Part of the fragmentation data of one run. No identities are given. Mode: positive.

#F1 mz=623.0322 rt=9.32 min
287.9454   5
289.9429   7
329.9567   7
331.9544   11
351.9603   11
353.9528   8
393.9687   25
413.9744   19
415.9703   13
455.9873   23
457.9829   5
475.9944   21
477.9891   38
478.9855   7
540.0057   100
541.0086   12
558.0188   33
623.0297   98

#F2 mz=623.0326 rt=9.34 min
204.9724   6
287.9445   8
289.9445   8
291.9381   6
331.9523   14
351.9574   11
393.9704   20
413.9764   12
415.9712   10
455.9855   17
457.9810   6
475.9949   20
477.9865   37
540.0048   100
541.0056   12
558.0150   36
559.0148   7
623.0334   92

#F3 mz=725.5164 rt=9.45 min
127.0391   3
145.0516   3
185.0464   5
285.2427   7
299.2557   5
313.2740   8
355.2862   6
469.2768   18
470.2792   11
483.2889   12
495.2613   3
496.2670   3
497.3004   12
498.3101   4
553.4765   5
647.4279   5
685.4280   4
725.5173   100

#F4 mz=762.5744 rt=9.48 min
111.1014   6
178.1302   8
193.0831   6
195.0031   100
211.2070   9
256.1584   6
285.2388   47
286.2471   10
299.2542   12
300.2685   7
313.2712   34
314.2721   11
325.1510   6
523.4707   21
524.4706   10
565.5089   7
591.4241   6
591.4533   7

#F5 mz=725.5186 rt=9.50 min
137.1363   7
243.0824   6
297.2443   6
299.2574   11
313.2732   7
355.2797   10
369.2896   6
469.2733   24
470.2756   8
483.2974   14
484.2920   14
495.2604   7
497.3104   9
535.4822   7
553.4915   7
663.4639   7
685.4301   7
725.5195   100

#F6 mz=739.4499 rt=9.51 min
124.9374   11
137.1378   7
176.9892   9
198.9748   100
211.2033   10
216.9836   20
285.2402   11
299.2625   10
301.2170   9
313.2737   7
466.2507   7
523.4703   45
524.4684   27
565.5173   7
566.5297   9
736.4691   8
737.4781   6
739.4525   54

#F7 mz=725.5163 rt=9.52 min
109.1038   2
127.0451   3
145.0500   2
229.2186   2
285.2378   8
299.2539   3
313.2716   5
355.2875   4
447.2915   3
469.2761   26
470.2823   4
483.2926   11
484.2902   3
495.2648   2
497.3072   8
498.3194   4
647.4254   2
725.5192   100

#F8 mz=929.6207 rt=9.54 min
195.0042   4
223.0892   1
299.2574   2
313.2768   2
314.2717   2
328.2856   1
342.3065   2
537.0291   1
566.5098   3
567.5089   1
645.3435   7
646.3530   3
659.3610   4
661.3817   1
673.3716   3
687.3905   4
688.3932   3
929.6190   100

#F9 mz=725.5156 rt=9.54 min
137.0589   9
198.9719   7
239.2378   7
281.1045   9
355.2802   27
469.2744   19
483.2984   10
495.2599   8
497.3005   22
551.5057   9
552.3264   10
553.4896   8
567.5253   8
591.3864   11
647.4311   9
685.4453   19
722.4808   10
725.5215   100

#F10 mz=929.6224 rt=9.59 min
195.0061   5
301.2646   3
313.2694   3
327.2910   2
341.2687   2
341.3017   4
347.0888   3
365.1122   3
437.1877   2
565.5259   2
566.5228   2
631.3398   2
645.3458   7
659.3668   4
660.3704   3
673.3878   5
687.3865   4
929.6216   100

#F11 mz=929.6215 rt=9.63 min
299.2563   3
300.2609   1
341.3063   2
342.3076   1
365.0982   1
405.1317   1
565.5196   1
566.5111   1
631.3310   1
645.3459   9
646.3474   3
647.3568   1
659.3539   1
673.3745   1
687.3938   4
688.3960   1
929.6188   100

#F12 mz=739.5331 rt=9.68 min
95.0913   6
97.0350   6
111.1222   9
127.0414   5
185.0415   8
197.0864   5
198.9778   10
299.2664   5
313.2722   5
341.2995   4
461.2371   5
483.2889   20
484.3110   10
497.3043   9
523.4744   8
524.4724   5
737.3998   4
739.5287   100

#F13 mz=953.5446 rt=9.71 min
107.0542   9
149.0607   16
163.1134   40
205.1249   22
415.1679   15
563.2261   100
564.2291   35
565.2310   14
619.2030   6
619.2905   67
620.2928   26
675.3486   47
676.3547   16
677.3644   12
712.2780   8
731.4119   30
732.4114   17
733.4241   7

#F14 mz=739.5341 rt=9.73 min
127.0395   7
198.9747   50
211.2069   8
216.9815   5
221.2228   9
237.1129   5
285.2367   9
313.2727   6
359.0126   6
483.1948   5
483.2811   22
497.3086   13
511.3265   6
523.4708   34
524.4738   13
565.5165   12
566.5182   5
739.5318   100

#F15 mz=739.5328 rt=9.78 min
145.0514   4
198.9754   22
199.9775   2
299.2578   7
313.2705   4
341.2657   6
469.2667   4
475.3345   3
483.2889   30
484.2942   4
497.3053   14
523.4683   10
524.4737   5
565.5273   4
569.3826   5
585.4427   4
736.4683   2
739.5333   100

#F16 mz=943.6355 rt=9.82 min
178.8745   3
178.8965   3
198.9730   4
252.0890   4
277.1465   4
323.1415   3
370.9864   3
374.0957   3
380.1763   4
381.1826   5
579.5368   4
580.5344   4
645.3051   3
674.3669   5
701.4010   4
734.1280   3
779.5206   4
943.6382   100

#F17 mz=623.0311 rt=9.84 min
191.1054   7
289.9384   7
331.9529   14
351.9627   8
353.9478   9
373.9646   8
393.9669   24
395.9666   7
413.9729   18
415.9738   18
455.9853   24
475.9947   22
477.9897   38
496.0057   7
540.0045   100
541.0109   8
558.0132   34
623.0317   91

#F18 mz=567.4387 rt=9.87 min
98.0442   5
108.0568   5
169.0236   4
177.0882   5
181.0836   6
181.1132   4
193.0075   4
205.1185   4
214.1699   5
249.1313   4
282.2762   41
283.2839   13
299.3094   8
310.3075   61
311.3112   13
327.3338   6
377.1732   5
567.4391   100

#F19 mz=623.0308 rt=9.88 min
287.9407   11
290.9270   12
291.9392   7
331.9528   22
336.9445   8
351.9549   10
393.9699   36
395.9654   11
413.9744   12
415.9701   16
455.9851   24
457.9845   9
475.9958   25
477.9862   56
540.0035   100
541.0049   17
558.0173   29
623.0316   89

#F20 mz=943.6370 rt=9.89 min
127.0406   3
195.0045   3
197.0770   3
214.1357   3
216.9142   3
259.1297   3
299.2615   5
313.2788   4
353.1876   3
355.3012   3
629.4917   3
632.3320   4
645.3373   5
646.3441   3
701.4053   6
715.4060   3
717.4271   3
943.6356   100

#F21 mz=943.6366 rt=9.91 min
241.1158   3
319.2125   2
321.1391   3
347.0908   3
373.2338   3
375.0812   2
381.1902   3
535.4311   2
585.4367   3
631.3336   7
632.3326   6
645.3448   7
646.3265   3
659.3541   4
701.4113   5
715.4085   4
716.4351   3
943.6389   100

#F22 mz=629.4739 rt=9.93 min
118.0799   2
121.1017   2
125.0224   2
175.0670   2
177.0060   2
192.0727   1
230.1272   1
261.1440   2
355.0667   2
377.1931   6
393.2977   2
485.3611   1
487.4023   2
491.4165   2
517.4530   2
527.3693   2
627.5132   3
629.4738   100

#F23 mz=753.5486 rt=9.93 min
123.0408   3
198.9739   10
225.2220   3
237.1088   3
307.1170   3
327.2860   5
363.1711   3
419.2317   4
475.3047   4
483.2919   26
484.2876   6
485.2937   3
511.3260   14
512.3282   4
537.4791   5
538.5282   3
565.5161   4
753.5501   100

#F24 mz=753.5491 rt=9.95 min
95.0904   2
127.0425   3
198.9758   7
243.0815   2
299.2560   6
313.2688   2
327.2882   3
363.1757   2
461.3112   5
469.2823   3
483.2915   22
484.2977   4
497.3085   6
498.3058   2
511.3214   11
512.3354   2
537.4817   3
753.5489   100

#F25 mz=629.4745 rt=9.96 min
123.0419   5
135.0822   3
149.0958   3
187.0697   3
193.1551   7
203.1042   3
225.0402   4
231.1366   4
249.1456   17
275.1654   5
299.2614   3
322.2079   3
377.1898   6
393.2851   4
503.3695   7
504.3643   4
627.5244   4
629.4752   100

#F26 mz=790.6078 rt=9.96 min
95.0728   7
123.1177   7
195.0014   15
271.2567   7
285.2387   19
299.2562   100
300.2620   20
313.2709   51
314.2786   7
327.2865   89
328.2935   13
341.2667   7
341.2987   13
523.4698   7
551.4391   7
551.4946   56
552.4995   25
619.5244   9

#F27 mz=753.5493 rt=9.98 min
167.9822   6
190.9058   6
198.9750   42
228.9298   6
257.2466   6
258.9084   6
299.2556   6
483.2913   12
497.3030   9
498.3011   6
511.3283   10
523.4771   6
537.4877   20
583.4334   70
584.4409   15
585.4485   27
586.4449   8
753.5505   100

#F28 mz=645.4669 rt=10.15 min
137.0593   6
181.0669   5
191.0263   6
223.0998   10
253.1342   5
291.1212   5
477.3551   5
499.3417   7
500.3421   5
514.3618   25
523.4586   12
524.4842   7
543.4005   100
544.3977   37
545.4064   10
545.4518   6
643.4590   14
645.4730   59

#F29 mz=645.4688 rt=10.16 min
109.1039   5
195.0982   5
211.0910   5
222.1652   5
223.0734   4
223.0942   9
224.1006   7
251.1217   10
252.1252   5
369.3451   5
499.3411   13
514.3599   18
523.4709   8
524.4828   7
543.3976   100
544.4050   46
643.4567   11
645.4698   47

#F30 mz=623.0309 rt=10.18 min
204.9738   14
290.0014   8
331.9520   28
333.9478   10
351.9622   15
373.9656   11
393.9684   34
413.9780   27
415.9696   12
455.9863   33
475.9907   24
477.9847   36
539.9596   13
540.0057   100
540.9950   11
558.0178   44
559.0194   8
623.0282   91

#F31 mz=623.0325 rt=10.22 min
125.9944   13
245.9315   16
248.9865   9
311.9453   9
331.9510   28
354.9451   9
393.9707   27
413.9738   19
415.9726   16
455.9796   15
475.9892   39
477.9888   53
478.9829   13
540.0064   94
541.0164   17
558.0177   26
621.4940   12
623.0303   100

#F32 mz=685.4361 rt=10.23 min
685.2327   1
685.4363   100

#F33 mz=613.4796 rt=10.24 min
159.1136   2
193.0839   3
195.0530   3
209.1141   2
261.0665   3
269.1643   2
299.2532   3
303.0187   2
323.1537   2
361.2001   8
362.1907   3
543.4490   2
549.4443   2
557.4209   15
558.4194   3
559.4214   2
611.2855   2
613.4786   100

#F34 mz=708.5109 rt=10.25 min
383.1429   3
439.2026   17
440.2036   5
495.2642   93
496.2672   27
497.2711   5
551.3277   100
552.3322   34
553.3334   8
607.3910   86
608.3933   33
609.3978   8
663.4553   48
664.4591   21
665.4632   6

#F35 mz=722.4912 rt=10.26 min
439.2018   10
440.2033   3
495.2641   60
496.2683   20
497.2715   4
551.3272   65
552.3319   25
553.3357   5
607.3904   52
608.3946   22
609.3966   5
663.4528   26
664.4565   12
665.4606   4
685.4357   100
686.4379   5

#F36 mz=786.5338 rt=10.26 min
123.0935   4
124.0897   100
125.0856   24
439.2022   3
495.2644   16
496.2650   8
551.2750   3
551.3293   20
552.3313   9
607.3901   13
608.3953   6
609.3929   2
663.4532   7
664.4596   5

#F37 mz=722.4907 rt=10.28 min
439.2005   13
440.2047   3
495.2636   65
496.2669   18
497.2684   3
551.3265   64
552.3303   22
553.3342   4
607.3893   43
608.3932   19
609.3925   4
663.4528   19
664.4579   10
665.4581   2
685.4340   100
686.4366   5

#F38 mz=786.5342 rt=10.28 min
123.0951   8
124.0897   100
125.0872   24
439.1980   4
495.2655   18
496.2685   6
551.3256   20
552.3290   6
607.3863   15
608.3939   8
663.4558   7
664.4597   3

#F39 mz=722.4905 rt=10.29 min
439.2004   14
440.2034   3
495.2646   59
496.2686   20
497.2704   3
551.3281   47
552.3296   17
553.3249   3
607.3885   29
608.3962   12
609.3970   2
663.4511   11
664.4562   7
685.4345   100
686.4376   6

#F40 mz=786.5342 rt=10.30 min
123.0946   8
124.0894   100
125.0862   17
126.0654   2
127.0879   2
439.2088   3
495.2604   9
551.3274   12
552.3380   3
553.3308   2
607.3036   2
607.3909   8
608.3946   4
663.4579   6
664.4643   3

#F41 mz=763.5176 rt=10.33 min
97.0826   5
98.0743   5
100.1129   5
101.0745   100
102.0792   16
102.1340   8
167.0688   5
195.0000   14
196.0051   5
198.9736   4
251.1308   6
291.1151   4
299.2754   4
353.1649   4
483.2985   6
607.3928   6
608.3577   4
613.3011   4

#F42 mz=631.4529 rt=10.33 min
121.1048   6
123.0442   5
150.9732   7
193.0849   6
197.0851   6
211.0936   7
285.0157   5
285.2356   10
307.2163   7
357.1553   6
409.2676   5
563.4645   100
564.4608   52
565.4193   5
565.4724   13
575.3882   6
622.0427   8
629.4626   8

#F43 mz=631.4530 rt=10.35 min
137.0526   4
163.0572   4
185.1061   4
221.0826   5
261.1399   5
263.1255   5
285.2401   8
307.2219   5
347.1564   5
369.1968   4
563.3477   4
563.4609   100
564.3675   6
564.4644   47
565.4664   11
622.0265   11
629.4308   5
629.4939   6

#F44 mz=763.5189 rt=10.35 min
99.0647   6
101.0497   11
101.0754   100
102.0744   12
102.1344   7
140.1527   5
153.1713   5
191.1418   5
195.0022   30
222.9681   8
223.0262   5
299.2535   8
331.1403   6
356.3170   5
473.3648   5
479.2196   5
483.2870   8
761.6091   6

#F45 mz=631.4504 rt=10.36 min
111.0753   5
173.0915   5
184.9464   4
207.0965   6
237.1115   4
273.1797   6
299.0605   5
299.2566   4
313.2758   4
563.4630   100
564.3818   4
564.4144   5
564.4692   26
565.4390   6
622.0514   4
623.0262   5
628.6007   6
629.4659   9

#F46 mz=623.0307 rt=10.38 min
290.9333   10
331.9493   15
333.9502   14
373.9595   10
393.9669   35
413.9735   10
415.9559   13
455.9833   38
457.9775   13
475.9913   28
477.9929   48
539.9355   10
540.0101   100
541.0106   15
558.0251   37
559.0210   10
563.4633   16
623.0325   100

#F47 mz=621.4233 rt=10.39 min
248.9192   6
291.9314   13
311.9486   10
331.9517   13
351.9619   9
373.9581   11
391.9661   7
393.9711   23
413.9565   7
415.9743   8
416.9600   6
455.9920   13
457.9804   11
475.9913   18
477.9854   47
540.0051   100
558.0101   27
618.5020   8

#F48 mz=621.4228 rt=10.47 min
292.9176   8
331.9461   8
333.9499   8
351.9597   12
393.9680   43
413.9737   15
415.9778   10
455.9769   14
475.9829   16
477.9874   20
539.9265   8
540.0043   100
540.9943   8
558.0197   38
559.5229   15
560.5131   12
563.4577   17
619.4297   11

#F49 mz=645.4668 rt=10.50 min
98.9882   7
161.1352   7
175.1489   7
181.0765   8
201.0940   8
225.0606   8
287.1934   7
291.1393   11
459.3369   7
515.3286   14
545.4452   8
577.4821   100
578.3956   8
578.4828   72
579.4829   14
630.4736   7
643.5791   9
645.4595   8

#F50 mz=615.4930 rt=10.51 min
135.0428   4
152.8099   5
161.1011   5
182.0891   4
195.0699   4
221.1277   4
311.2904   4
312.1303   4
313.2754   4
363.2223   4
396.2031   5
455.3878   12
456.3938   10
559.5436   6
613.3807   4
613.4702   32
613.5403   5
615.4979   100

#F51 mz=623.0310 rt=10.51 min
121.1041   12
204.9737   26
291.9323   11
331.9619   11
351.9573   16
373.9655   12
393.9699   28
413.9755   16
415.9684   12
455.9856   14
457.9735   12
475.9860   25
477.9906   36
487.3828   11
540.0052   100
541.0166   11
558.0153   50
623.0334   79

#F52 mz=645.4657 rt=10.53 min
98.0737   7
101.0752   5
109.1071   14
197.1074   5
209.0798   8
228.1127   6
231.0431   5
258.1041   5
271.2166   5
287.1938   7
523.4629   7
545.4453   5
577.4824   100
578.4167   6
578.4816   41
579.4927   19
629.4742   5
643.5017   8

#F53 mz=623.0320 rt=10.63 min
124.0017   15
193.0868   22
247.9354   22
313.9369   24
316.9375   14
331.9609   30
393.9585   31
413.9774   21
415.9790   34
416.9556   17
455.9923   41
458.9831   16
475.9862   53
477.0031   14
477.9851   55
540.0010   92
558.0083   68
623.0323   100

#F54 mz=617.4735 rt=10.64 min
149.1422   5
153.9822   5
169.0908   5
177.0856   4
299.2578   19
300.2559   7
313.2801   8
321.2027   4
331.9455   4
365.1868   19
476.3006   6
481.2906   4
540.0056   11
577.4230   4
614.4434   4
614.5569   5
615.4937   9
617.4691   100

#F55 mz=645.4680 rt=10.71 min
95.0885   2
109.0661   2
213.1012   2
237.0728   2
277.0036   2
299.2542   11
313.2748   5
321.2358   6
509.4558   3
519.2723   2
523.4710   2
577.4799   100
578.3608   2
578.4821   29
579.4877   9
580.4435   3
599.4531   3
601.5178   2

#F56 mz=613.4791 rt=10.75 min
147.0833   2
207.1333   2
235.0875   2
253.1018   3
253.1440   3
292.2355   2
299.2528   5
300.2549   3
312.3159   2
313.2787   5
314.2722   2
323.1517   2
362.2252   3
455.3594   2
483.3811   2
521.2297   2
537.4833   3
613.4799   100

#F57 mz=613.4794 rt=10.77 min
111.0990   2
125.1363   2
205.0838   2
209.0491   2
239.2332   2
277.2983   2
282.2711   2
285.2355   2
299.2579   3
313.2716   3
328.3363   2
361.1819   3
361.2057   5
393.9688   2
527.3613   2
537.4880   3
538.4877   3
613.4781   100

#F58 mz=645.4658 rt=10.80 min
120.9641   3
123.1013   3
135.1203   4
165.1632   4
251.1143   3
277.1054   3
299.2615   10
313.2763   4
321.2473   5
327.1873   3
335.2450   3
338.3313   3
527.3671   6
577.3871   6
577.4781   100
578.4827   50
579.4781   10
580.4982   7

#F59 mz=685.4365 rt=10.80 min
113.1006   8
132.9879   5
135.0023   4
191.0904   5
251.0832   4
275.1588   5
307.1554   6
311.1451   4
323.1378   4
343.1146   4
385.1783   4
478.1207   4
492.3441   6
565.4849   4
615.4802   6
683.3309   4
685.4350   100

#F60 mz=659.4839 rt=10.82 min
96.0935   3
120.9710   4
161.1227   4
181.0429   3
306.1741   3
309.1567   4
319.1805   3
363.2462   3
401.1953   4
530.4235   3
537.4910   13
560.4751   3
591.2914   4
591.3875   4
591.4942   100
592.4921   48
593.5048   9
657.3728   4

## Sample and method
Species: Bacillus subtilis
Instrument: maXis
Strain: EA-CB0015
Genotype: morphotype T
Dataset: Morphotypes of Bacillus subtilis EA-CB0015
